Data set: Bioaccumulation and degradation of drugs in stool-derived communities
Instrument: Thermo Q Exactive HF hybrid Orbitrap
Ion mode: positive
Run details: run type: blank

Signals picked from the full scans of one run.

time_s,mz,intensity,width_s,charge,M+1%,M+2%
38,287.889,6.1e4,8,-,-,-
38,166.086,1.2e5,11,-,-,-
38,388.065,6.7e4,3,-,-,-
38,139.050,2.8e5,31,-,-,-
38,275.149,8.3e4,3,-,-,-
38,223.054,6.5e4,10,-,-,-
38,357.153,5.5e4,5,-,-,-
39,98.072,2.3e5,5,-,-,-
39,315.142,8.0e4,6,-,-,-
39,293.160,7.7e4,5,-,-,-
39,218.211,5.4e4,4,-,-,-
39,179.143,4.9e4,3,-,-,-
39,482.406,4.7e4,3,-,-,-
39,256.027,1.5e5,3,-,-,-
39,214.100,1.1e5,6,-,-,-
39,266.160,8.9e4,12,-,-,-
39,109.076,5.5e4,4,-,-,-
40,121.040,1.2e5,4,-,-,-
40,156.102,8.5e4,8,-,-,-
40,186.185,8.5e4,14,-,-,-
40,131.930,8.0e4,25,-,-,-
40,235.137,6.3e4,4,-,-,-
40,288.144,6.2e4,3,-,-,-
40,149.117,5.6e4,3,-,-,-
40,310.186,1.3e5,5,-,-,-
40,248.113,8.7e4,11,-,-,-
40,438.379,6.4e4,8,-,-,-
40,205.144,6.4e4,6,-,-,-
40,249.185,5.9e4,2,-,-,-
40,341.196,5.3e4,4,-,-,-
40,269.100,2.9e5,6,-,-,-
40,160.965,1.3e5,17,-,-,-
40,342.064,9.7e4,5,-,-,-
41,267.172,1.1e5,65,-,-,-
41,197.154,8.9e4,26,-,-,-
41,295.191,8.6e4,8,-,-,-
41,271.123,8.1e4,8,-,-,-
41,207.088,7.1e4,4,-,-,-
41,343.174,6.2e4,3,-,-,-
41,320.134,5.8e4,4,-,-,-
